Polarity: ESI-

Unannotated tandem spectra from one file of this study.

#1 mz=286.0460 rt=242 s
45.997|49.0, 45.999|49.0, 61.990|100.0, 80.967|49.0, 183.054|42.8

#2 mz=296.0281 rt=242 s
59.010|100.0, 60.016|32.9, 116.037|28.8, 134.042|32.9, 144.056|28.8, 166.078|28.8, 236.173|28.8

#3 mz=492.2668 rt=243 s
61.987|2.5, 122.032|2.2, 135.973|5.1, 152.992|12.7, 169.025|2.2, 194.999|2.2, 210.012|7.6, 253.211|56.4, 267.229|5.1, 278.217|10.2, 279.232|5.1, 281.247|100.0, 417.253|5.1, 474.214|2.5, 492.262|38.7

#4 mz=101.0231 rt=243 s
43.016|64.8, 55.018|100.0, 83.952|27.0

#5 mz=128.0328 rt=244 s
42.000|100.0, 65.996|100.0, 100.991|87.5

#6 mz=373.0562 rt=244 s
59.011|100.0, 61.984|3.6, 87.005|3.6, 311.156|3.6

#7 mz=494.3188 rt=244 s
59.009|0.9, 78.957|4.7, 152.996|2.4, 168.006|1.5, 254.219|0.6, 255.226|2.3, 257.218|0.6, 269.248|0.6, 280.231|2.8, 281.253|0.6, 283.252|0.9, 283.262|3.9, 301.214|3.9, 405.264|10.9, 423.285|15.2, 476.233|0.6, 492.742|0.6, 494.322|100.0

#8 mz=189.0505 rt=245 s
41.997|21.1, 59.012|26.2, 61.987|5.2, 66.008|15.7, 68.027|5.2, 83.049|10.5, 89.020|10.5, 92.025|21.1, 119.032|100.0, 120.015|21.1, 135.025|10.5, 144.039|4.5, 162.039|10.5

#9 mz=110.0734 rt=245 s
50.008|87.5, 67.026|100.0, 68.014|100.0

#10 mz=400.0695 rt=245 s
61.986|100.0

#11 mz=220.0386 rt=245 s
61.980|5.5, 79.955|22.5, 124.004|100.0, 140.042|4.8, 176.081|4.8, 205.132|5.5

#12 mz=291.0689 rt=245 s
59.007|32.9, 59.012|100.0, 73.025|67.1, 85.030|32.9, 89.019|32.9, 99.006|32.9, 112.979|67.1, 141.011|28.8, 239.073|28.8

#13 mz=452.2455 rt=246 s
138.013|3.8, 152.991|8.8, 224.033|8.8, 227.198|100.0, 248.113|3.8, 256.238|13.0, 424.969|3.8

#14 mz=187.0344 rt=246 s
41.997|8.3, 55.014|9.4, 57.977|19.3, 61.988|19.3, 75.005|8.3, 90.001|9.4, 117.014|28.7, 142.043|8.3, 144.031|100.0

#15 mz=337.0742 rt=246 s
44.996|100.0, 59.011|74.4, 61.989|2.5, 71.011|11.9, 73.026|2.5, 85.030|3.7, 87.006|10.7, 89.018|7.8, 89.020|21.8, 101.021|9.8, 113.024|7.8, 119.030|8.6, 255.228|4.7

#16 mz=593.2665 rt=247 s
78.958|3.4, 113.019|3.0, 152.992|42.0, 171.005|7.0, 250.021|7.0, 278.227|3.4, 279.230|42.0, 280.234|17.5, 313.014|3.4, 348.656|7.0, 433.212|3.4, 489.236|3.4, 503.256|3.4, 530.242|7.0, 533.153|3.4, 593.261|100.0

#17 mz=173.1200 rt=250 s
76.964|2.9, 76.970|8.9, 136.934|100.0, 154.949|8.9

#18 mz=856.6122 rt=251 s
59.008|9.2, 87.001|9.2, 257.222|9.2, 279.223|43.0, 418.244|9.2, 470.791|10.5, 693.444|9.2, 727.529|9.2, 766.105|10.5, 766.516|21.5, 768.542|82.0, 781.532|21.5, 782.568|100.0, 794.525|10.5, 810.463|10.5, 838.488|10.5

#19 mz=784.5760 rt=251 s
253.208|3.2, 277.217|7.5, 279.225|15.0, 281.243|15.0, 301.215|15.0, 303.220|7.5, 303.230|11.2, 327.244|3.2, 466.326|3.2, 483.679|3.2, 674.390|3.2, 702.591|3.7, 721.452|3.7, 752.503|3.2, 784.582|100.0

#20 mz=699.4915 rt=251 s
113.020|3.9, 256.231|3.9, 278.223|9.1, 279.226|9.1, 281.246|18.2, 283.261|9.1, 417.238|41.4, 419.238|13.5, 437.252|4.5, 699.487|100.0

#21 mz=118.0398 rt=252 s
41.005|19.7, 52.021|17.2, 59.014|59.8, 63.965|17.2, 66.008|59.8, 100.921|80.3, 118.041|100.0

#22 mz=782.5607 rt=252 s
257.227|5.0, 279.237|2.5, 301.213|100.0, 443.331|2.5, 480.248|2.5, 498.255|12.6, 714.512|2.5, 732.544|2.5, 780.007|2.5, 782.560|6.1

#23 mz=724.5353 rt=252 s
275.199|19.2, 277.209|100.0, 279.228|14.0, 280.228|6.2, 281.241|2.5, 415.240|2.5, 446.282|2.5, 464.312|5.0, 466.334|3.7, 722.230|3.7

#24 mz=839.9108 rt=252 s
277.215|5.0, 279.228|11.3, 765.513|8.9, 766.538|100.0

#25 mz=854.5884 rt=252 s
96.956|27.4, 279.231|11.3, 694.443|3.7, 744.537|5.5, 766.514|17.4, 766.545|100.0, 768.550|3.7, 780.561|5.5, 792.523|3.7, 840.567|5.5, 854.581|5.5

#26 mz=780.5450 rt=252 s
241.210|15.6, 270.249|15.6, 279.232|54.1, 281.243|17.8, 391.216|15.6, 698.473|17.8, 706.505|54.1, 717.519|72.6, 730.501|17.8, 758.441|17.8, 758.457|54.1, 758.495|54.1, 780.551|100.0

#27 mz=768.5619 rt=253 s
277.211|6.1, 279.228|28.6, 281.241|22.4, 283.258|1.0, 303.226|0.7, 504.306|2.9, 506.305|1.0, 508.344|1.0, 768.553|100.0

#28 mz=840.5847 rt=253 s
279.231|6.1, 766.537|100.0, 840.579|4.6

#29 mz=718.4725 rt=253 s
255.231|6.2, 277.216|100.0, 281.246|4.2, 282.254|2.4, 283.249|2.4, 440.256|2.4, 458.273|10.2

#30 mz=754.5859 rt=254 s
277.214|100.0, 279.231|4.1, 494.350|6.4

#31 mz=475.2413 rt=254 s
195.004|3.5, 279.228|100.0, 281.248|2.5, 282.251|15.2

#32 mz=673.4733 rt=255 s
254.215|6.1, 255.232|18.7, 281.240|25.1, 322.870|6.1, 391.216|25.1, 409.217|6.1, 409.231|18.7, 417.237|31.2, 435.244|18.7, 673.475|100.0

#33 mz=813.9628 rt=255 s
253.213|4.7, 277.209|3.2, 279.228|3.9, 739.499|4.7, 740.514|100.0

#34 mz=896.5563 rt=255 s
59.010|7.3, 141.012|100.0, 718.537|7.3, 740.516|18.4, 741.539|7.3, 814.516|2.4, 814.552|4.7, 822.532|4.7

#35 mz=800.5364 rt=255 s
253.210|3.8, 255.230|7.6, 277.209|7.6, 279.228|7.6, 698.471|3.8, 718.547|5.7, 726.497|36.4, 726.524|35.2, 726.592|3.8, 737.486|9.4, 740.488|7.4, 740.515|100.0, 741.477|3.8, 742.528|7.6, 800.529|15.8

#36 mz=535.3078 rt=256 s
59.012|8.1, 263.000|7.1, 281.247|100.0, 478.274|8.1, 478.293|24.6, 535.312|41.1

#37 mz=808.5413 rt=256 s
61.989|5.5, 277.204|2.7, 277.216|8.2, 716.518|2.7, 726.520|13.5, 726.535|100.0, 734.555|11.1, 740.492|5.5, 740.518|8.2, 745.555|13.8, 747.598|5.5

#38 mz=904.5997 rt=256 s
277.208|4.0, 726.536|100.0, 727.535|2.4, 738.505|4.0, 739.493|2.4, 740.535|2.4

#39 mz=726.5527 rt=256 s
277.216|45.0, 466.328|2.9, 726.543|100.0

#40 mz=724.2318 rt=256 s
267.228|5.8, 275.204|14.3, 277.211|100.0, 278.214|11.5, 279.231|66.9, 280.226|11.5, 281.239|8.6, 415.223|11.5, 464.297|2.8, 466.331|5.8

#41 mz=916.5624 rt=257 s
279.230|3.3, 736.495|3.3, 738.499|100.0, 739.506|3.3

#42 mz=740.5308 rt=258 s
277.213|12.3, 279.231|19.7, 280.230|1.2, 281.246|11.5, 283.259|3.1, 476.275|0.6, 478.289|0.9, 480.304|0.7, 740.522|100.0

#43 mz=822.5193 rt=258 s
236.022|2.9, 277.208|5.9, 279.234|8.8, 281.252|5.9, 498.248|8.8, 500.264|5.9, 701.497|8.8, 726.525|29.9, 726.543|8.8, 738.177|5.9, 740.512|100.0, 747.572|8.8, 748.578|40.0, 748.608|8.8, 760.459|5.9, 760.587|11.7, 772.563|2.9, 822.508|65.2

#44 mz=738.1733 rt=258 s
277.213|14.6, 279.230|100.0, 281.246|7.0, 476.272|4.2

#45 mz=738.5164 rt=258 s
277.213|5.9, 279.230|46.1, 281.243|2.9, 476.272|2.0, 738.507|100.0

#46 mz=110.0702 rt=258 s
41.998|100.0, 80.030|32.9

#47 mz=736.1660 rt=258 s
277.215|100.0, 279.230|93.7, 474.255|5.2, 476.271|5.0

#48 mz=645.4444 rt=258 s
255.228|67.1, 281.227|32.9, 389.202|32.9, 389.210|32.9, 391.230|67.1, 600.285|28.8, 645.444|100.0

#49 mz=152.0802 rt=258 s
41.994|2.3, 41.999|9.3, 45.986|2.3, 45.991|9.3, 58.027|31.1, 79.954|4.6, 80.035|21.9, 81.043|60.7, 93.023|2.3, 110.067|100.0, 122.029|4.6, 122.038|9.3

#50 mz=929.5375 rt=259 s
277.209|2.1, 279.242|6.3, 734.110|2.1, 736.495|100.0, 737.482|4.2, 744.551|6.3

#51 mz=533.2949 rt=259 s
115.074|8.0, 235.051|8.0, 255.230|8.0, 279.230|100.0, 435.246|8.0, 476.264|18.6, 533.292|46.4

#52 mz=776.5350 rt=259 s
241.217|7.2, 253.212|18.2, 255.241|4.8, 267.230|4.8, 277.220|29.2, 279.228|47.6, 281.250|4.8, 474.241|4.8, 474.250|4.8, 476.284|7.2, 702.488|89.0, 713.501|28.7, 714.506|4.8, 716.525|59.3, 736.484|100.0, 744.700|2.1, 776.536|9.6

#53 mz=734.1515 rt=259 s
253.214|3.3, 277.212|100.0, 279.225|18.5, 474.267|4.7

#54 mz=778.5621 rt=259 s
61.988|6.1, 255.230|4.1, 269.247|2.0, 279.230|6.1, 688.495|10.2, 688.517|4.1, 704.479|4.1, 704.539|45.9, 715.511|100.0, 716.525|4.1, 718.517|10.2, 718.528|21.8, 718.551|17.7, 778.566|4.1

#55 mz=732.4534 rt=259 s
253.210|1.5, 255.230|4.8, 275.201|2.2, 277.211|9.2, 279.226|12.9, 281.243|7.9, 283.256|2.2, 658.437|1.5, 714.472|1.5, 716.521|57.4, 732.457|100.0

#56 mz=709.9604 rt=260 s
152.995|2.3, 253.218|87.5, 254.222|2.3, 255.236|2.3, 277.215|100.0, 278.216|3.5, 279.230|42.3, 280.232|5.8, 281.243|2.3, 389.196|3.5, 389.207|4.7, 414.206|2.3, 415.231|10.1, 416.247|2.3, 432.259|3.5, 450.250|3.5, 474.263|4.7, 579.363|2.3

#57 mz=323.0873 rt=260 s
59.010|24.5, 59.013|100.0, 87.004|24.5, 111.004|21.4, 114.025|100.0, 156.044|21.4, 174.035|50.0, 201.140|21.4, 223.042|24.5, 251.080|21.4, 279.115|21.4

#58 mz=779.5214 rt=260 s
61.985|2.5, 255.230|5.0, 277.211|31.8, 279.235|2.5, 281.248|16.8, 705.526|19.8, 716.521|100.0, 718.547|7.3, 719.525|5.0, 734.479|49.5

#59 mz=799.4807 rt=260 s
277.216|8.5, 279.233|6.8, 474.250|3.4, 501.276|3.4, 714.513|6.8, 717.528|25.4, 717.554|5.1, 736.480|64.6, 736.499|100.0, 737.485|5.1, 799.477|12.3

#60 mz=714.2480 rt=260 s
253.220|23.8, 255.234|27.6, 277.217|2.0, 279.237|100.0, 281.247|11.7, 452.280|5.8

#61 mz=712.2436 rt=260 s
253.215|40.8, 255.230|31.6, 277.216|100.0, 279.230|48.9, 450.256|3.4, 452.277|7.7, 476.278|3.5

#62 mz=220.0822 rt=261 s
61.987|100.0, 66.010|100.0, 95.012|49.0, 110.079|42.8, 124.004|49.0, 135.038|49.0, 146.104|42.8, 149.039|100.0, 151.045|49.0, 163.037|42.8, 178.056|49.0, 202.071|49.0, 205.130|100.0, 215.016|42.8

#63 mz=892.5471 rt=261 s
279.232|4.4, 712.495|3.3, 714.504|100.0, 715.494|2.2, 716.512|2.2

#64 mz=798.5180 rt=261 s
196.045|3.1, 253.217|3.1, 255.230|9.6, 277.199|3.1, 279.230|6.4, 281.248|9.6, 472.754|3.1, 474.253|32.6, 476.269|3.1, 498.234|3.1, 498.256|12.8, 688.499|6.4, 716.517|100.0, 716.585|6.3, 724.471|3.1, 735.452|12.8, 736.488|29.3, 798.513|33.9

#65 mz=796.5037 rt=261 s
96.957|2.1, 236.023|2.5, 253.221|2.5, 279.219|2.5, 279.223|10.0, 281.236|5.0, 474.253|5.0, 714.510|100.0, 716.525|5.0, 720.519|2.5, 722.546|7.5, 734.539|5.0, 744.597|2.5, 779.487|2.1, 796.492|28.0

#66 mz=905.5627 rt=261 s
158.128|2.9, 255.230|6.7, 712.471|49.9, 712.494|100.0, 713.490|6.7, 714.529|6.7, 716.518|6.7, 726.512|3.3, 726.542|6.7, 727.537|10.0

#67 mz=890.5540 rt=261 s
253.212|2.6, 421.204|2.3, 671.401|2.3, 710.213|2.6, 712.450|5.2, 712.484|100.0, 713.477|5.3, 714.515|2.6, 724.575|2.3, 740.520|2.6, 740.531|2.6

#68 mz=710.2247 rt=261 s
253.216|100.0, 255.232|4.8, 277.217|79.1, 279.237|33.0, 415.222|3.0, 432.260|2.4, 450.267|6.8, 456.253|2.4, 474.261|3.3, 708.217|2.4

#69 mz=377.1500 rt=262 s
59.009|7.1, 61.988|4.8, 78.954|9.6, 147.016|2.0, 152.996|100.0, 170.998|2.3, 199.055|2.3, 297.216|2.0, 350.136|42.4

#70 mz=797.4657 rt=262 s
196.014|2.4, 277.216|8.5, 279.233|5.7, 473.249|5.7, 475.260|5.7, 497.258|2.8, 499.275|8.5, 712.464|2.8, 712.505|19.0, 713.495|5.7, 715.508|37.1, 715.527|29.4, 734.480|83.9, 735.495|8.5, 765.485|2.4, 797.460|100.0

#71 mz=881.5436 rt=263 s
253.217|5.2, 688.484|100.0, 689.497|3.9

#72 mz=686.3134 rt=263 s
227.198|5.5, 253.214|100.0, 279.230|19.7, 450.261|6.4

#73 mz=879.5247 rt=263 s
189.023|2.6, 253.210|9.1, 579.222|2.6, 686.471|100.0, 688.472|9.1, 689.496|6.1, 690.480|2.6, 714.486|6.1, 715.476|3.0, 812.444|2.6

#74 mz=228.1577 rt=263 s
42.001|11.0, 59.011|21.9, 61.987|100.0, 98.023|5.4, 165.104|4.7, 207.946|4.7
